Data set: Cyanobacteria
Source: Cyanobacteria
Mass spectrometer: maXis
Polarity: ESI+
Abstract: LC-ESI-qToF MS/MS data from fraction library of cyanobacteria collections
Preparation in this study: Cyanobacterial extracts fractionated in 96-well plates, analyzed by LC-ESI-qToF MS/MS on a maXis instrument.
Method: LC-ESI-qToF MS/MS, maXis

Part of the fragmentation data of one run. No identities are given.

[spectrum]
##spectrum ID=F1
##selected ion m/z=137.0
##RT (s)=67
|| mass || Relative intensity % ||
|| 90.5 || 22 ||
|| 98.0 || 59 ||
|| 99.5 || 71 ||
|| 100.0 || 18 ||
|| 107.0 || 88 ||
|| 108.5 || 30 ||
|| 109.0 || 30 ||
|| 116.0 || 100 ||
|| 124.0 || 17 ||
|| 125.0 || 31 ||

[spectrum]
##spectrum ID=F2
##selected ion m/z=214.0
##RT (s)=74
|| mass || Relative intensity % ||
|| 90.5 || 25 ||
|| 98.0 || 16 ||
|| 107.0 || 19 ||
|| 108.5 || 13 ||
|| 116.0 || 27 ||
|| 117.5 || 17 ||
|| 125.0 || 12 ||
|| 137.0 || 100 ||
|| 146.0 || 85 ||
|| 176.0 || 24 ||

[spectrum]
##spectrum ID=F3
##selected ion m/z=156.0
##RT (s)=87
|| mass || Relative intensity % ||
|| 90.5 || 13 ||
|| 98.0 || 33 ||
|| 107.0 || 100 ||
|| 108.5 || 23 ||
|| 114.0 || 30 ||
|| 116.0 || 72 ||
|| 129.5 || 15 ||
|| 137.0 || 43 ||
|| 138.0 || 15 ||
|| 146.0 || 64 ||

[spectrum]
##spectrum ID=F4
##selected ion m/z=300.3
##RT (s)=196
|| mass || Relative intensity % ||
|| 140.1 || 9 ||
|| 193.0 || 10 ||
|| 223.9 || 13 ||
|| 233.1 || 9 ||
|| 253.1 || 9 ||
|| 257.2 || 9 ||
|| 262.1 || 11 ||
|| 264.2 || 10 ||
|| 300.1 || 12 ||
|| 300.3 || 100 ||

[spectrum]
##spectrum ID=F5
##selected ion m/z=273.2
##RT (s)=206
|| mass || Relative intensity % ||
|| 131.1 || 16 ||
|| 243.6 || 56 ||
|| 252.6 || 88 ||
|| 253.1 || 44 ||
|| 255.2 || 26 ||
|| 261.6 || 100 ||
|| 262.1 || 15 ||
|| 271.1 || 18 ||
|| 273.1 || 17 ||
|| 273.2 || 26 ||

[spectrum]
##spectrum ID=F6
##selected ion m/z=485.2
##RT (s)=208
|| mass || Relative intensity % ||
|| 109.1 || 24 ||
|| 190.1 || 24 ||
|| 272.1 || 24 ||
|| 382.2 || 26 ||
|| 395.2 || 27 ||
|| 407.3 || 25 ||
|| 408.7 || 30 ||
|| 413.3 || 27 ||
|| 470.3 || 31 ||
|| 485.2 || 100 ||

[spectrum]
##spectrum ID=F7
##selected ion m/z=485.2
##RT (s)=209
|| mass || Relative intensity % ||
|| 137.0 || 46 ||
|| 183.1 || 45 ||
|| 278.1 || 47 ||
|| 389.3 || 45 ||
|| 408.1 || 46 ||
|| 413.3 || 66 ||
|| 430.3 || 51 ||
|| 470.3 || 86 ||
|| 483.1 || 54 ||
|| 485.2 || 100 ||

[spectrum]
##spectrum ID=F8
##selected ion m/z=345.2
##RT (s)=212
|| mass || Relative intensity % ||
|| 192.1 || 6 ||
|| 194.2 || 5 ||
|| 204.7 || 5 ||
|| 231.1 || 5 ||
|| 240.2 || 17 ||
|| 241.2 || 14 ||
|| 244.6 || 5 ||
|| 271.1 || 6 ||
|| 331.2 || 5 ||
|| 345.2 || 100 ||

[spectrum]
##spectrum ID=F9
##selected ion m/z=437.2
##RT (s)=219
|| mass || Relative intensity % ||
|| 109.1 || 6 ||
|| 156.3 || 6 ||
|| 249.6 || 6 ||
|| 283.8 || 6 ||
|| 288.9 || 9 ||
|| 298.9 || 6 ||
|| 434.2 || 7 ||
|| 435.3 || 7 ||
|| 437.2 || 100 ||
|| 437.3 || 7 ||

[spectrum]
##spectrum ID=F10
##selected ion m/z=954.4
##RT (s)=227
|| mass || Relative intensity % ||
|| 122.2 || 10 ||
|| 181.1 || 10 ||
|| 437.2 || 12 ||
|| 452.2 || 10 ||
|| 457.2 || 12 ||
|| 534.1 || 11 ||
|| 699.2 || 11 ||
|| 816.9 || 11 ||
|| 917.4 || 11 ||
|| 954.4 || 100 ||

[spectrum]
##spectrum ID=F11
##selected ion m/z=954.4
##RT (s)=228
|| mass || Relative intensity % ||
|| 379.2 || 4 ||
|| 414.2 || 7 ||
|| 437.2 || 6 ||
|| 535.2 || 4 ||
|| 622.9 || 4 ||
|| 691.4 || 4 ||
|| 710.7 || 5 ||
|| 743.3 || 5 ||
|| 912.2 || 4 ||
|| 954.4 || 100 ||

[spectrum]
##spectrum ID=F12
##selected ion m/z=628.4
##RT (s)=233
|| mass || Relative intensity % ||
|| 195.1 || 6 ||
|| 252.1 || 6 ||
|| 265.1 || 6 ||
|| 324.1 || 6 ||
|| 379.3 || 7 ||
|| 419.3 || 8 ||
|| 514.2 || 5 ||
|| 586.8 || 6 ||
|| 626.4 || 9 ||
|| 628.4 || 100 ||

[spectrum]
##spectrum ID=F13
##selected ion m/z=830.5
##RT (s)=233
|| mass || Relative intensity % ||
|| 177.1 || 7 ||
|| 412.9 || 7 ||
|| 470.2 || 7 ||
|| 583.1 || 7 ||
|| 646.3 || 17 ||
|| 647.3 || 10 ||
|| 717.4 || 7 ||
|| 731.4 || 15 ||
|| 731.5 || 8 ||
|| 830.5 || 100 ||

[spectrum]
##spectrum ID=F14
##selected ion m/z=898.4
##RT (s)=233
|| mass || Relative intensity % ||
|| 172.1 || 26 ||
|| 427.2 || 40 ||
|| 428.2 || 28 ||
|| 444.2 || 34 ||
|| 541.3 || 33 ||
|| 542.3 || 18 ||
|| 643.3 || 16 ||
|| 773.3 || 16 ||
|| 870.4 || 28 ||
|| 898.4 || 100 ||

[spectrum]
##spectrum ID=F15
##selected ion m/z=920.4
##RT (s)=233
|| mass || Relative intensity % ||
|| 108.0 || 9 ||
|| 227.0 || 10 ||
|| 229.1 || 9 ||
|| 348.9 || 9 ||
|| 467.2 || 8 ||
|| 500.4 || 10 ||
|| 521.1 || 10 ||
|| 790.0 || 11 ||
|| 892.4 || 15 ||
|| 920.4 || 100 ||

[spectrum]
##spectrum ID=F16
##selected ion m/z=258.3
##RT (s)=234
|| mass || Relative intensity % ||
|| 136.1 || 2 ||
|| 149.0 || 2 ||
|| 164.5 || 3 ||
|| 182.5 || 3 ||
|| 188.0 || 2 ||
|| 188.9 || 3 ||
|| 194.1 || 2 ||
|| 241.3 || 4 ||
|| 256.3 || 11 ||
|| 258.3 || 100 ||

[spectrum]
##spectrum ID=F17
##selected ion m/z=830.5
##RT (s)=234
|| mass || Relative intensity % ||
|| 478.2 || 8 ||
|| 480.2 || 7 ||
|| 628.4 || 5 ||
|| 646.4 || 5 ||
|| 647.3 || 12 ||
|| 708.4 || 5 ||
|| 713.4 || 7 ||
|| 714.4 || 4 ||
|| 731.4 || 14 ||
|| 830.5 || 100 ||

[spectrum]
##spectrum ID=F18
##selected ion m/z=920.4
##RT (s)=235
|| mass || Relative intensity % ||
|| 458.3 || 6 ||
|| 462.2 || 7 ||
|| 468.7 || 7 ||
|| 480.2 || 6 ||
|| 696.3 || 5 ||
|| 696.8 || 8 ||
|| 790.0 || 7 ||
|| 892.4 || 18 ||
|| 893.4 || 13 ||
|| 920.4 || 100 ||

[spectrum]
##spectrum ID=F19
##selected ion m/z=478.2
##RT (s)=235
|| mass || Relative intensity % ||
|| 475.2 || 1 ||
|| 476.2 || 1 ||
|| 476.7 || 1 ||
|| 478.2 || 100 ||

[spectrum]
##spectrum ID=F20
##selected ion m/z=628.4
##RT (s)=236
|| mass || Relative intensity % ||
|| 199.1 || 4 ||
|| 208.1 || 4 ||
|| 294.2 || 4 ||
|| 372.3 || 3 ||
|| 379.3 || 9 ||
|| 420.7 || 4 ||
|| 478.2 || 12 ||
|| 480.2 || 5 ||
|| 481.2 || 4 ||
|| 628.4 || 100 ||

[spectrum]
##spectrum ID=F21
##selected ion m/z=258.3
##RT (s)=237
|| mass || Relative intensity % ||
|| 64.3 || 3 ||
|| 113.1 || 3 ||
|| 135.0 || 3 ||
|| 191.6 || 3 ||
|| 198.6 || 3 ||
|| 230.6 || 3 ||
|| 241.6 || 3 ||
|| 256.2 || 16 ||
|| 256.3 || 12 ||
|| 258.3 || 100 ||

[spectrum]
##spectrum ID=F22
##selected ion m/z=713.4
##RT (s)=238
|| mass || Relative intensity % ||
|| 135.1 || 10 ||
|| 162.1 || 9 ||
|| 180.0 || 9 ||
|| 223.1 || 9 ||
|| 288.9 || 9 ||
|| 422.2 || 9 ||
|| 478.2 || 21 ||
|| 709.5 || 17 ||
|| 710.5 || 16 ||
|| 713.4 || 100 ||

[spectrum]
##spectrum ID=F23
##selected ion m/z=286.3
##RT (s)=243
|| mass || Relative intensity % ||
|| 204.6 || 12 ||
|| 226.6 || 11 ||
|| 229.6 || 11 ||
|| 232.6 || 11 ||
|| 240.4 || 11 ||
|| 247.6 || 19 ||
|| 249.1 || 11 ||
|| 249.6 || 12 ||
|| 254.4 || 12 ||
|| 286.3 || 100 ||

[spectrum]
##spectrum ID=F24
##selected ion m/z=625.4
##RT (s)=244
|| mass || Relative intensity % ||
|| 191.1 || 6 ||
|| 217.1 || 6 ||
|| 388.3 || 6 ||
|| 443.2 || 7 ||
|| 446.2 || 6 ||
|| 478.2 || 8 ||
|| 622.4 || 7 ||
|| 625.2 || 8 ||
|| 625.4 || 100 ||
|| 625.5 || 6 ||

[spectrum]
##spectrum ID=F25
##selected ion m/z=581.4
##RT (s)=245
|| mass || Relative intensity % ||
|| 109.1 || 8 ||
|| 158.1 || 8 ||
|| 410.3 || 8 ||
|| 442.8 || 8 ||
|| 458.8 || 9 ||
|| 562.3 || 9 ||
|| 565.8 || 9 ||
|| 579.4 || 12 ||
|| 579.5 || 10 ||
|| 581.4 || 100 ||

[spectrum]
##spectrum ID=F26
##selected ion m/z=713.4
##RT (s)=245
|| mass || Relative intensity % ||
|| 159.0 || 11 ||
|| 256.1 || 16 ||
|| 262.9 || 12 ||
|| 379.3 || 11 ||
|| 462.2 || 13 ||
|| 478.2 || 20 ||
|| 563.1 || 12 ||
|| 612.2 || 11 ||
|| 713.3 || 14 ||
|| 713.4 || 100 ||

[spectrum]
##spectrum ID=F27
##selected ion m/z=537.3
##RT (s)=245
|| mass || Relative intensity % ||
|| 158.0 || 7 ||
|| 348.1 || 7 ||
|| 404.9 || 7 ||
|| 432.2 || 9 ||
|| 438.2 || 6 ||
|| 493.6 || 6 ||
|| 494.2 || 6 ||
|| 534.3 || 8 ||
|| 537.1 || 9 ||
|| 537.3 || 100 ||

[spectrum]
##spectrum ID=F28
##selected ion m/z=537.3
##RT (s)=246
|| mass || Relative intensity % ||
|| 174.1 || 3 ||
|| 200.1 || 3 ||
|| 209.1 || 3 ||
|| 215.1 || 3 ||
|| 217.1 || 3 ||
|| 280.5 || 3 ||
|| 336.1 || 3 ||
|| 476.2 || 3 ||
|| 531.7 || 3 ||
|| 537.3 || 100 ||

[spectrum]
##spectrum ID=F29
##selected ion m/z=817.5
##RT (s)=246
|| mass || Relative intensity % ||
|| 219.1 || 7 ||
|| 458.2 || 7 ||
|| 478.2 || 12 ||
|| 494.6 || 9 ||
|| 685.0 || 7 ||
|| 801.4 || 8 ||
|| 813.5 || 8 ||
|| 815.5 || 9 ||
|| 817.5 || 100 ||
|| 817.6 || 9 ||

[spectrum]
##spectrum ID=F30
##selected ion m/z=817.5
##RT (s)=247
|| mass || Relative intensity % ||
|| 159.0 || 7 ||
|| 361.1 || 8 ||
|| 479.2 || 10 ||
|| 701.4 || 9 ||
|| 746.4 || 8 ||
|| 813.5 || 8 ||
|| 813.5 || 8 ||
|| 815.5 || 19 ||
|| 817.5 || 100 ||
|| 817.6 || 10 ||

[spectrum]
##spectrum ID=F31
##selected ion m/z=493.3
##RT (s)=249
|| mass || Relative intensity % ||
|| 72.9 || 5 ||
|| 161.1 || 5 ||
|| 235.1 || 5 ||
|| 277.1 || 5 ||
|| 338.9 || 5 ||
|| 357.2 || 6 ||
|| 490.3 || 17 ||
|| 493.3 || 18 ||
|| 493.3 || 100 ||
|| 493.5 || 6 ||

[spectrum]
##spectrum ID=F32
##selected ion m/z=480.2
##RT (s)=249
|| mass || Relative intensity % ||
|| 329.2 || 6 ||
|| 434.3 || 10 ||
|| 435.3 || 4 ||
|| 436.3 || 3 ||
|| 449.3 || 4 ||
|| 478.2 || 45 ||
|| 478.3 || 100 ||
|| 480.2 || 23 ||
|| 480.3 || 10 ||

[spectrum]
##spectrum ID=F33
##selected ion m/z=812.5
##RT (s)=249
|| mass || Relative intensity % ||
|| 218.1 || 15 ||
|| 218.1 || 16 ||
|| 266.3 || 15 ||
|| 333.2 || 14 ||
|| 445.2 || 14 ||
|| 478.2 || 19 ||
|| 492.3 || 20 ||
|| 494.2 || 16 ||
|| 794.5 || 22 ||
|| 812.5 || 100 ||

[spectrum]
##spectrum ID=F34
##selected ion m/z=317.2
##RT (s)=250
|| mass || Relative intensity % ||
|| 157.0 || 3 ||
|| 163.0 || 6 ||
|| 241.0 || 4 ||
|| 247.3 || 3 ||
|| 254.7 || 3 ||
|| 283.2 || 3 ||
|| 315.2 || 3 ||
|| 315.2 || 15 ||
|| 315.3 || 4 ||
|| 317.2 || 100 ||

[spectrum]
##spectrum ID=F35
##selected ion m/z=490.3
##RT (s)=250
|| mass || Relative intensity % ||
|| 239.1 || 3 ||
|| 313.0 || 3 ||
|| 352.3 || 3 ||
|| 410.4 || 3 ||
|| 453.3 || 3 ||
|| 470.2 || 3 ||
|| 488.3 || 4 ||
|| 490.2 || 58 ||
|| 490.3 || 100 ||
|| 490.3 || 5 ||

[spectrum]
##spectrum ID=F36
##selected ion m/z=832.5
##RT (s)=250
|| mass || Relative intensity % ||
|| 226.9 || 16 ||
|| 289.2 || 8 ||
|| 298.2 || 8 ||
|| 383.1 || 8 ||
|| 452.2 || 11 ||
|| 648.4 || 8 ||
|| 715.4 || 12 ||
|| 830.5 || 24 ||
|| 832.3 || 8 ||
|| 832.5 || 100 ||

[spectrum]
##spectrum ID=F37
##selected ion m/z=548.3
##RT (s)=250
|| mass || Relative intensity % ||
|| 88.5 || 8 ||
|| 261.1 || 8 ||
|| 333.2 || 7 ||
|| 343.1 || 7 ||
|| 359.1 || 8 ||
|| 459.3 || 10 ||
|| 488.3 || 12 ||
|| 507.2 || 8 ||
|| 546.4 || 9 ||
|| 548.3 || 100 ||

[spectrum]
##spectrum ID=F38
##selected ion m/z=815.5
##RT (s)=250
|| mass || Relative intensity % ||
|| 249.0 || 4 ||
|| 261.2 || 3 ||
|| 295.2 || 4 ||
|| 381.2 || 3 ||
|| 469.3 || 3 ||
|| 493.3 || 3 ||
|| 617.4 || 3 ||
|| 812.5 || 4 ||
|| 813.5 || 6 ||
|| 815.5 || 100 ||

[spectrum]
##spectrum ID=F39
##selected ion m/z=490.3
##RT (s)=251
|| mass || Relative intensity % ||
|| 80.4 || 1 ||
|| 135.0 || 2 ||
|| 135.1 || 1 ||
|| 156.1 || 1 ||
|| 258.0 || 2 ||
|| 328.6 || 1 ||
|| 365.1 || 1 ||
|| 383.2 || 1 ||
|| 488.3 || 2 ||
|| 490.3 || 100 ||

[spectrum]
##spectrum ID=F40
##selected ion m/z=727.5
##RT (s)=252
|| mass || Relative intensity % ||
|| 188.1 || 2 ||
|| 192.1 || 2 ||
|| 227.0 || 2 ||
|| 375.2 || 2 ||
|| 465.3 || 2 ||
|| 490.3 || 2 ||
|| 595.3 || 2 ||
|| 612.3 || 3 ||
|| 725.4 || 7 ||
|| 727.5 || 100 ||

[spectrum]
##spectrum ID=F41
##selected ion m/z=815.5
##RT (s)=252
|| mass || Relative intensity % ||
|| 261.1 || 6 ||
|| 270.1 || 6 ||
|| 293.0 || 7 ||
|| 407.2 || 7 ||
|| 478.2 || 9 ||
|| 507.2 || 6 ||
|| 676.8 || 6 ||
|| 812.5 || 9 ||
|| 813.5 || 8 ||
|| 815.5 || 100 ||

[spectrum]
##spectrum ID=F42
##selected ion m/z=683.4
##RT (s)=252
|| mass || Relative intensity % ||
|| 215.1 || 2 ||
|| 257.1 || 2 ||
|| 262.1 || 2 ||
|| 391.2 || 2 ||
|| 466.9 || 2 ||
|| 487.1 || 2 ||
|| 674.9 || 2 ||
|| 679.9 || 2 ||
|| 680.4 || 3 ||
|| 683.4 || 100 ||

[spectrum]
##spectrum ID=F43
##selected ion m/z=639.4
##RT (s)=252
|| mass || Relative intensity % ||
|| 171.1 || 5 ||
|| 226.6 || 5 ||
|| 271.2 || 4 ||
|| 371.2 || 6 ||
|| 447.3 || 5 ||
|| 485.3 || 6 ||
|| 636.4 || 6 ||
|| 637.4 || 6 ||
|| 639.3 || 5 ||
|| 639.4 || 100 ||

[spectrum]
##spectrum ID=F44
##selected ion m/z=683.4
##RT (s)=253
|| mass || Relative intensity % ||
|| 243.1 || 2 ||
|| 267.1 || 2 ||
|| 371.2 || 3 ||
|| 391.2 || 1 ||
|| 435.2 || 1 ||
|| 492.3 || 1 ||
|| 597.3 || 2 ||
|| 644.5 || 1 ||
|| 683.4 || 100 ||
|| 683.5 || 2 ||

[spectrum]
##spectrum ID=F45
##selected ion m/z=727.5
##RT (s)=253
|| mass || Relative intensity % ||
|| 165.1 || 2 ||
|| 167.1 || 2 ||
|| 183.1 || 2 ||
|| 419.2 || 2 ||
|| 491.3 || 2 ||
|| 612.4 || 4 ||
|| 674.9 || 3 ||
|| 725.4 || 6 ||
|| 727.3 || 2 ||
|| 727.5 || 100 ||

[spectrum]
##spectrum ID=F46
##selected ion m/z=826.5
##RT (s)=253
|| mass || Relative intensity % ||
|| 227.0 || 4 ||
|| 707.4 || 5 ||
|| 708.4 || 3 ||
|| 708.4 || 4 ||
|| 713.4 || 3 ||
|| 764.5 || 4 ||
|| 782.5 || 4 ||
|| 808.5 || 2 ||
|| 826.5 || 100 ||
|| 826.6 || 3 ||

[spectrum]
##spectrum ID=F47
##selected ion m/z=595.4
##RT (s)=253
|| mass || Relative intensity % ||
|| 139.1 || 3 ||
|| 191.1 || 3 ||
|| 215.1 || 3 ||
|| 509.3 || 3 ||
|| 521.2 || 4 ||
|| 556.9 || 3 ||
|| 566.9 || 3 ||
|| 592.4 || 4 ||
|| 593.4 || 4 ||
|| 595.4 || 100 ||

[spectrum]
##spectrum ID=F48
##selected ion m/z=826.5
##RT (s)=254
|| mass || Relative intensity % ||
|| 470.2 || 5 ||
|| 646.3 || 5 ||
|| 704.4 || 9 ||
|| 707.4 || 13 ||
|| 708.4 || 4 ||
|| 713.4 || 6 ||
|| 731.4 || 4 ||
|| 764.5 || 4 ||
|| 808.5 || 6 ||
|| 826.5 || 100 ||

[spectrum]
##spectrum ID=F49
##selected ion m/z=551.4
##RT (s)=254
|| mass || Relative intensity % ||
|| 116.8 || 3 ||
|| 170.1 || 2 ||
|| 216.1 || 3 ||
|| 262.9 || 3 ||
|| 425.2 || 3 ||
|| 465.2 || 3 ||
|| 548.3 || 2 ||
|| 549.3 || 4 ||
|| 549.4 || 4 ||
|| 551.4 || 100 ||

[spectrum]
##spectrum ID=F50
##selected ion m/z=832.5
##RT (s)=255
|| mass || Relative intensity % ||
|| 452.2 || 4 ||
|| 646.3 || 7 ||
|| 647.3 || 4 ||
|| 713.4 || 6 ||
|| 731.4 || 6 ||
|| 732.4 || 4 ||
|| 830.5 || 100 ||
|| 832.5 || 19 ||

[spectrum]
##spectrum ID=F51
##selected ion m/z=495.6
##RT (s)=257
|| mass || Relative intensity % ||
|| 159.0 || 14 ||
|| 227.0 || 31 ||
|| 227.1 || 14 ||
|| 236.2 || 12 ||
|| 308.0 || 12 ||
|| 329.1 || 12 ||
|| 471.8 || 13 ||
|| 492.3 || 38 ||
|| 493.3 || 20 ||
|| 495.6 || 100 ||

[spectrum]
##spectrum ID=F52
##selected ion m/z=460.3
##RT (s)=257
|| mass || Relative intensity % ||
|| 101.5 || 10 ||
|| 103.9 || 9 ||
|| 116.3 || 10 ||
|| 174.1 || 10 ||
|| 257.7 || 11 ||
|| 337.2 || 17 ||
|| 369.7 || 10 ||
|| 441.2 || 10 ||
|| 458.4 || 10 ||
|| 460.3 || 100 ||

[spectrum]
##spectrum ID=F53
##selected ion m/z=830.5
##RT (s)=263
|| mass || Relative intensity % ||
|| 386.8 || 5 ||
|| 478.2 || 5 ||
|| 646.4 || 8 ||
|| 647.4 || 6 ||
|| 708.4 || 7 ||
|| 709.4 || 6 ||
|| 732.4 || 5 ||
|| 827.5 || 12 ||
|| 828.5 || 12 ||
|| 830.5 || 100 ||

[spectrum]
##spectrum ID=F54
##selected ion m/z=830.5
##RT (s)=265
|| mass || Relative intensity % ||
|| 159.0 || 10 ||
|| 279.1 || 5 ||
|| 452.2 || 6 ||
|| 455.3 || 5 ||
|| 479.2 || 6 ||
|| 585.1 || 5 ||
|| 646.3 || 7 ||
|| 714.4 || 5 ||
|| 731.4 || 6 ||
|| 830.5 || 100 ||

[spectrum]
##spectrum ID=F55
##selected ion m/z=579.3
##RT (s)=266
|| mass || Relative intensity % ||
|| 51.9 || 9 ||
|| 135.0 || 10 ||
|| 184.1 || 10 ||
|| 213.1 || 11 ||
|| 226.9 || 21 ||
|| 350.2 || 10 ||
|| 365.0 || 10 ||
|| 462.8 || 9 ||
|| 563.3 || 10 ||
|| 579.3 || 100 ||

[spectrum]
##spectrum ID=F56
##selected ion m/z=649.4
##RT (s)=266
|| mass || Relative intensity % ||
|| 149.1 || 9 ||
|| 215.1 || 9 ||
|| 279.1 || 11 ||
|| 339.3 || 10 ||
|| 349.2 || 15 ||
|| 486.8 || 11 ||
|| 530.8 || 10 ||
|| 552.3 || 9 ||
|| 646.4 || 10 ||
|| 649.5 || 100 ||

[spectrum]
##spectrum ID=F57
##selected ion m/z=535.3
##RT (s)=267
|| mass || Relative intensity % ||
|| 223.7 || 8 ||
|| 433.2 || 8 ||
|| 435.2 || 7 ||
|| 453.3 || 7 ||
|| 483.2 || 9 ||
|| 531.4 || 7 ||
|| 532.8 || 8 ||
|| 532.9 || 7 ||
|| 533.4 || 7 ||
|| 535.3 || 100 ||

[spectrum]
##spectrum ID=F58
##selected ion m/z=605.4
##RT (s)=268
|| mass || Relative intensity % ||
|| 273.7 || 9 ||
|| 326.2 || 8 ||
|| 391.3 || 7 ||
|| 413.3 || 7 ||
|| 569.4 || 7 ||
|| 587.4 || 7 ||
|| 603.4 || 8 ||
|| 605.4 || 12 ||
|| 605.4 || 100 ||
|| 605.6 || 8 ||

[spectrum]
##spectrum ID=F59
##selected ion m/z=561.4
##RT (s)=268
|| mass || Relative intensity % ||
|| 210.1 || 6 ||
|| 224.9 || 6 ||
|| 288.9 || 12 ||
|| 349.2 || 9 ||
|| 492.7 || 6 ||
|| 558.7 || 7 ||
|| 559.4 || 5 ||
|| 559.4 || 5 ||
|| 561.2 || 5 ||
|| 561.4 || 100 ||

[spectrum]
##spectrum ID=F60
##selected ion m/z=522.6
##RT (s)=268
|| mass || Relative intensity % ||
|| 199.7 || 8 ||
|| 204.8 || 10 ||
|| 401.2 || 9 ||
|| 458.8 || 9 ||
|| 519.3 || 26 ||
|| 520.0 || 11 ||
|| 520.8 || 17 ||
|| 522.4 || 22 ||
|| 522.6 || 100 ||
|| 522.7 || 11 ||

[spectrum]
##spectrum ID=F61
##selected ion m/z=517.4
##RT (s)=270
|| mass || Relative intensity % ||
|| 153.0 || 9 ||
|| 206.6 || 8 ||
|| 408.2 || 7 ||
|| 437.3 || 7 ||
|| 509.9 || 9 ||
|| 514.7 || 9 ||
|| 515.3 || 8 ||
|| 517.2 || 7 ||
|| 517.3 || 7 ||
|| 517.4 || 100 ||

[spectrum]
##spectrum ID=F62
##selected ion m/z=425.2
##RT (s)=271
|| mass || Relative intensity % ||
|| 116.1 || 7 ||
|| 117.1 || 4 ||
|| 172.1 || 6 ||
|| 365.2 || 6 ||
|| 383.1 || 30 ||
|| 384.1 || 5 ||
|| 385.1 || 28 ||
|| 386.1 || 5 ||
|| 387.1 || 4 ||
|| 425.2 || 100 ||

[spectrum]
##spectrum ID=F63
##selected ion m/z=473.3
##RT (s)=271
|| mass || Relative intensity % ||
|| 102.1 || 11 ||
|| 132.0 || 12 ||
|| 133.0 || 9 ||
|| 253.8 || 9 ||
|| 263.0 || 11 ||
|| 451.2 || 12 ||
|| 471.0 || 12 ||
|| 471.3 || 9 ||
|| 473.3 || 100 ||
|| 473.5 || 9 ||

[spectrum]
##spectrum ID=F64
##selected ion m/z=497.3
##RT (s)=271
|| mass || Relative intensity % ||
|| 301.2 || 6 ||
|| 359.2 || 7 ||
|| 362.9 || 10 ||
|| 375.2 || 6 ||
|| 423.2 || 6 ||
|| 431.2 || 9 ||
|| 483.7 || 7 ||
|| 494.6 || 100 ||
|| 495.6 || 73 ||
|| 497.3 || 13 ||

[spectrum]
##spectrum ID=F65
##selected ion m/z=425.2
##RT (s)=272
|| mass || Relative intensity % ||
|| 168.0 || 7 ||
|| 313.2 || 9 ||
|| 324.3 || 8 ||
|| 359.0 || 7 ||
|| 383.1 || 27 ||
|| 383.3 || 7 ||
|| 385.1 || 19 ||
|| 385.2 || 8 ||
|| 407.3 || 9 ||
|| 425.2 || 100 ||

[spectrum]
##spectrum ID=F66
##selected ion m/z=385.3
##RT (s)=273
|| mass || Relative intensity % ||
|| 137.1 || 9 ||
|| 175.1 || 12 ||
|| 296.3 || 10 ||
|| 308.9 || 9 ||
|| 309.2 || 10 ||
|| 383.2 || 10 ||
|| 383.6 || 10 ||
|| 385.1 || 14 ||
|| 385.2 || 14 ||
|| 385.3 || 100 ||

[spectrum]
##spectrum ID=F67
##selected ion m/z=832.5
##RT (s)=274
|| mass || Relative intensity % ||
|| 220.9 || 8 ||
|| 392.9 || 7 ||
|| 452.2 || 7 ||
|| 614.5 || 8 ||
|| 715.4 || 7 ||
|| 828.5 || 7 ||
|| 829.5 || 8 ||
|| 830.5 || 12 ||
|| 832.5 || 100 ||
|| 832.6 || 7 ||

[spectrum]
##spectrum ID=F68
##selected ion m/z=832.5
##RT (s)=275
|| mass || Relative intensity % ||
|| 226.9 || 3 ||
|| 288.9 || 4 ||
|| 470.2 || 4 ||
|| 649.4 || 5 ||
|| 708.4 || 3 ||
|| 715.4 || 5 ||
|| 733.4 || 5 ||
|| 734.4 || 4 ||
|| 830.5 || 4 ||
|| 832.5 || 100 ||

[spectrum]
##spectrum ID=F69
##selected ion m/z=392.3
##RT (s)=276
|| mass || Relative intensity % ||
|| 221.2 || 23 ||
|| 222.2 || 7 ||
|| 250.2 || 11 ||
|| 262.2 || 41 ||
|| 263.2 || 8 ||
|| 276.2 || 7 ||
|| 290.2 || 8 ||
|| 374.3 || 23 ||
|| 390.3 || 7 ||
|| 392.3 || 100 ||

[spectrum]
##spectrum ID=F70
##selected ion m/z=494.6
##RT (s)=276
|| mass || Relative intensity % ||
|| 215.3 || 4 ||
|| 242.3 || 11 ||
|| 327.2 || 5 ||
|| 459.3 || 5 ||
|| 486.0 || 5 ||
|| 491.3 || 20 ||
|| 492.3 || 14 ||
|| 494.3 || 5 ||
|| 494.5 || 5 ||
|| 494.6 || 100 ||

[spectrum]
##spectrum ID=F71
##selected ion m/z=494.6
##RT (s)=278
|| mass || Relative intensity % ||
|| 107.9 || 6 ||
|| 226.9 || 5 ||
|| 243.3 || 4 ||
|| 284.9 || 4 ||
|| 350.9 || 5 ||
|| 409.4 || 5 ||
|| 491.3 || 9 ||
|| 492.3 || 8 ||
|| 494.2 || 5 ||
|| 494.6 || 100 ||

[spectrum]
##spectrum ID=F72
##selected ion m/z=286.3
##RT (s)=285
|| mass || Relative intensity % ||
|| 71.0 || 4 ||
|| 73.1 || 3 ||
|| 116.0 || 4 ||
|| 159.5 || 3 ||
|| 202.6 || 4 ||
|| 220.9 || 5 ||
|| 266.1 || 3 ||
|| 266.1 || 3 ||
|| 284.3 || 13 ||
|| 286.3 || 100 ||

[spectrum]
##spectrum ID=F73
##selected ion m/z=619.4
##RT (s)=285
|| mass || Relative intensity % ||
|| 228.0 || 8 ||
|| 272.2 || 9 ||
|| 331.3 || 8 ||
|| 349.9 || 9 ||
|| 486.9 || 8 ||
|| 494.8 || 8 ||
|| 505.9 || 9 ||
|| 617.4 || 9 ||
|| 619.4 || 8 ||
|| 619.4 || 100 ||

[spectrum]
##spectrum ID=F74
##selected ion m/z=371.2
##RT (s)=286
|| mass || Relative intensity % ||
|| 166.1 || 29 ||
|| 169.2 || 34 ||
|| 226.9 || 27 ||
|| 294.9 || 32 ||
|| 301.2 || 27 ||
|| 304.9 || 39 ||
|| 329.1 || 44 ||
|| 329.2 || 26 ||
|| 337.1 || 29 ||
|| 371.2 || 100 ||

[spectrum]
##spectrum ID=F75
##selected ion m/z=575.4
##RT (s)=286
|| mass || Relative intensity % ||
|| 117.1 || 11 ||
|| 134.1 || 10 ||
|| 177.1 || 10 ||
|| 189.2 || 11 ||
|| 226.9 || 23 ||
|| 236.9 || 10 ||
|| 255.1 || 10 ||
|| 442.7 || 11 ||
|| 541.4 || 10 ||
|| 575.4 || 100 ||

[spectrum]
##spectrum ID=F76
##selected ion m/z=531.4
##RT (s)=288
|| mass || Relative intensity % ||
|| 121.4 || 7 ||
|| 140.1 || 7 ||
|| 251.1 || 9 ||
|| 257.1 || 7 ||
|| 361.2 || 7 ||
|| 392.9 || 8 ||
|| 404.3 || 7 ||
|| 424.2 || 7 ||
|| 453.2 || 7 ||
|| 531.4 || 100 ||

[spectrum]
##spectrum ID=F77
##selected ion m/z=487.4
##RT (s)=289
|| mass || Relative intensity % ||
|| 226.9 || 8 ||
|| 341.3 || 6 ||
|| 376.7 || 6 ||
|| 410.8 || 9 ||
|| 418.9 || 9 ||
|| 420.2 || 6 ||
|| 485.1 || 8 ||
|| 487.1 || 7 ||
|| 487.2 || 6 ||
|| 487.4 || 100 ||

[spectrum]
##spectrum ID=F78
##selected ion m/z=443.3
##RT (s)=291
|| mass || Relative intensity % ||
|| 133.1 || 9 ||
|| 293.2 || 8 ||
|| 367.2 || 10 ||
|| 374.3 || 15 ||
|| 401.0 || 26 ||
|| 438.3 || 8 ||
|| 440.3 || 14 ||
|| 441.3 || 10 ||
|| 443.0 || 8 ||
|| 443.3 || 100 ||

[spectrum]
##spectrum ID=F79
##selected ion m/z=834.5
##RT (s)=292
|| mass || Relative intensity % ||
|| 159.0 || 15 ||
|| 227.0 || 14 ||
|| 288.9 || 17 ||
|| 292.9 || 10 ||
|| 362.9 || 10 ||
|| 383.1 || 10 ||
|| 625.3 || 9 ||
|| 717.5 || 11 ||
|| 735.4 || 9 ||
|| 834.5 || 100 ||

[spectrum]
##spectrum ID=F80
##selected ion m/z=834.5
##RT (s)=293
|| mass || Relative intensity % ||
|| 227.0 || 11 ||
|| 288.9 || 5 ||
|| 372.2 || 7 ||
|| 430.9 || 6 ||
|| 650.4 || 6 ||
|| 723.0 || 5 ||
|| 735.4 || 9 ||
|| 751.9 || 5 ||
|| 832.5 || 10 ||
|| 834.5 || 100 ||

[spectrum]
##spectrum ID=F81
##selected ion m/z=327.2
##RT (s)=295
|| mass || Relative intensity % ||
|| 135.1 || 6 ||
|| 224.1 || 5 ||
|| 267.3 || 6 ||
|| 286.3 || 9 ||
|| 323.8 || 6 ||
|| 325.2 || 12 ||
|| 325.3 || 6 ||
|| 325.3 || 6 ||
|| 327.2 || 6 ||
|| 327.2 || 100 ||

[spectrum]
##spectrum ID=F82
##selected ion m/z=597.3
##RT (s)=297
|| mass || Relative intensity % ||
|| 129.0 || 5 ||
|| 172.0 || 5 ||
|| 198.1 || 5 ||
|| 215.2 || 5 ||
|| 227.0 || 5 ||
|| 231.1 || 6 ||
|| 232.4 || 5 ||
|| 243.9 || 5 ||
|| 246.1 || 5 ||
|| 597.3 || 100 ||

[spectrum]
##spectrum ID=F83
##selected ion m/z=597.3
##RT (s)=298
|| mass || Relative intensity % ||
|| 112.8 || 1 ||
|| 149.1 || 2 ||
|| 202.1 || 1 ||
|| 216.1 || 1 ||
|| 275.1 || 1 ||
|| 425.2 || 1 ||
|| 475.3 || 1 ||
|| 597.2 || 1 ||
|| 597.3 || 1 ||
|| 597.3 || 100 ||

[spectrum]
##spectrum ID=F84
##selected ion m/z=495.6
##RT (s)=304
|| mass || Relative intensity % ||
|| 183.1 || 25 ||
|| 226.9 || 36 ||
|| 242.3 || 22 ||
|| 270.3 || 35 ||
|| 288.9 || 33 ||
|| 292.2 || 23 ||
|| 379.2 || 27 ||
|| 402.2 || 27 ||
|| 463.3 || 26 ||
|| 495.6 || 100 ||

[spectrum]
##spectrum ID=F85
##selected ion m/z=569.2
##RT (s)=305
|| mass || Relative intensity % ||
|| 159.0 || 7 ||
|| 217.1 || 8 ||
|| 277.2 || 7 ||
|| 354.9 || 7 ||
|| 377.1 || 6 ||
|| 388.8 || 8 ||
|| 489.8 || 7 ||
|| 545.5 || 8 ||
|| 558.0 || 7 ||
|| 569.2 || 100 ||

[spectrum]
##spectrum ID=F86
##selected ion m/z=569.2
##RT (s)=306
|| mass || Relative intensity % ||
|| 76.8 || 6 ||
|| 204.1 || 6 ||
|| 222.6 || 6 ||
|| 227.0 || 27 ||
|| 263.1 || 7 ||
|| 288.9 || 5 ||
|| 357.1 || 5 ||
|| 362.9 || 13 ||
|| 509.0 || 6 ||
|| 569.2 || 100 ||

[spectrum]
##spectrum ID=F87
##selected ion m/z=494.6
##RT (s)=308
|| mass || Relative intensity % ||
|| 127.1 || 4 ||
|| 201.1 || 4 ||
|| 270.3 || 4 ||
|| 288.9 || 11 ||
|| 314.2 || 4 ||
|| 414.3 || 4 ||
|| 493.0 || 4 ||
|| 494.2 || 4 ||
|| 494.3 || 5 ||
|| 494.6 || 100 ||

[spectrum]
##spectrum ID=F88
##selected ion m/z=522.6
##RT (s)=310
|| mass || Relative intensity % ||
|| 85.4 || 8 ||
|| 156.1 || 6 ||
|| 288.9 || 8 ||
|| 443.2 || 8 ||
|| 461.2 || 6 ||
|| 518.7 || 8 ||
|| 519.3 || 6 ||
|| 519.3 || 6 ||
|| 520.6 || 6 ||
|| 522.6 || 100 ||

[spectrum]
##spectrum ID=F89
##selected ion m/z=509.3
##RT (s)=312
|| mass || Relative intensity % ||
|| 83.8 || 8 ||
|| 158.0 || 7 ||
|| 177.1 || 7 ||
|| 210.1 || 6 ||
|| 227.0 || 10 ||
|| 282.9 || 6 ||
|| 404.2 || 6 ||
|| 412.9 || 8 ||
|| 509.2 || 8 ||
|| 509.3 || 100 ||

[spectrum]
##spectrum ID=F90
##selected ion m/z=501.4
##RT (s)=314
|| mass || Relative intensity % ||
|| 214.9 || 13 ||
|| 227.0 || 14 ||
|| 288.9 || 10 ||
|| 418.9 || 9 ||
|| 462.0 || 11 ||
|| 467.3 || 10 ||
|| 467.8 || 9 ||
|| 501.3 || 14 ||
|| 501.3 || 23 ||
|| 501.4 || 100 ||

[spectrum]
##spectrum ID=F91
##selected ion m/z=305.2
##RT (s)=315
|| mass || Relative intensity % ||
|| 149.1 || 11 ||
|| 175.1 || 11 ||
|| 181.1 || 17 ||
|| 259.2 || 100 ||
|| 260.2 || 21 ||
|| 262.1 || 7 ||
|| 287.2 || 32 ||
|| 305.2 || 12 ||
|| 305.2 || 10 ||
|| 305.2 || 26 ||

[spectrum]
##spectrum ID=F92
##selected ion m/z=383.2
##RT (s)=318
|| mass || Relative intensity % ||
|| 96.3 || 11 ||
|| 116.1 || 9 ||
|| 116.1 || 12 ||
|| 172.1 || 62 ||
|| 173.1 || 10 ||
|| 303.2 || 13 ||
|| 346.2 || 9 ||
|| 365.4 || 9 ||
|| 383.2 || 100 ||
|| 383.3 || 10 ||

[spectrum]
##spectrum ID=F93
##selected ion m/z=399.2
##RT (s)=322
|| mass || Relative intensity % ||
|| 115.2 || 5 ||
|| 161.1 || 5 ||
|| 213.1 || 5 ||
|| 244.1 || 5 ||
|| 329.2 || 7 ||
|| 339.1 || 5 ||
|| 358.2 || 8 ||
|| 399.2 || 100 ||
|| 399.3 || 9 ||
|| 399.4 || 5 ||

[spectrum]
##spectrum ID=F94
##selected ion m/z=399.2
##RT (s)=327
|| mass || Relative intensity % ||
|| 164.1 || 6 ||
|| 177.1 || 12 ||
|| 240.2 || 6 ||
|| 303.2 || 6 ||
|| 325.2 || 5 ||
|| 325.5 || 7 ||
|| 329.2 || 10 ||
|| 341.3 || 11 ||
|| 350.9 || 6 ||
|| 399.2 || 100 ||

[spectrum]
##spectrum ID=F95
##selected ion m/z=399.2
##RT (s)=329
|| mass || Relative intensity % ||
|| 156.1 || 4 ||
|| 216.9 || 3 ||
|| 222.2 || 3 ||
|| 243.1 || 3 ||
|| 352.4 || 3 ||
|| 365.3 || 3 ||
|| 382.9 || 4 ||
|| 397.2 || 3 ||
|| 399.2 || 100 ||
|| 399.3 || 3 ||

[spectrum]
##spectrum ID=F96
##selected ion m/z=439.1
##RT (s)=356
|| mass || Relative intensity % ||
|| 105.4 || 5 ||
|| 116.1 || 9 ||
|| 140.1 || 11 ||
|| 172.1 || 21 ||
|| 204.1 || 11 ||
|| 301.2 || 7 ||
|| 371.2 || 7 ||
|| 437.2 || 8 ||
|| 439.1 || 100 ||
|| 439.2 || 5 ||

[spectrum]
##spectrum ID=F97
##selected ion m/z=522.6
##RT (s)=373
|| mass || Relative intensity % ||
|| 173.1 || 3 ||
|| 184.1 || 4 ||
|| 184.9 || 3 ||
|| 270.3 || 4 ||
|| 277.7 || 3 ||
|| 519.5 || 3 ||
|| 520.6 || 3 ||
|| 522.3 || 3 ||
|| 522.5 || 4 ||
|| 522.6 || 100 ||

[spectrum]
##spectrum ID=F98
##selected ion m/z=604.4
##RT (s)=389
|| mass || Relative intensity % ||
|| 183.1 || 8 ||
|| 227.0 || 9 ||
|| 308.9 || 7 ||
|| 362.9 || 6 ||
|| 472.9 || 7 ||
|| 525.1 || 7 ||
|| 549.8 || 6 ||
|| 562.8 || 8 ||
|| 600.7 || 7 ||
|| 604.4 || 100 ||

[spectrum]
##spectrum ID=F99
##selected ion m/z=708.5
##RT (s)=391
|| mass || Relative intensity % ||
|| 226.9 || 18 ||
|| 243.9 || 10 ||
|| 311.9 || 7 ||
|| 430.9 || 12 ||
|| 596.8 || 8 ||
|| 684.5 || 8 ||
|| 705.6 || 7 ||
|| 706.0 || 15 ||
|| 706.5 || 16 ||
|| 708.5 || 100 ||

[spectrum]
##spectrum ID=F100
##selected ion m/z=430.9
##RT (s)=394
|| mass || Relative intensity % ||
|| 57.6 || 8 ||
|| 159.0 || 18 ||
|| 227.0 || 100 ||
|| 320.9 || 11 ||
|| 428.2 || 8 ||
|| 428.4 || 11 ||
|| 429.3 || 9 ||
|| 429.3 || 8 ||
|| 429.3 || 8 ||
|| 431.3 || 12 ||
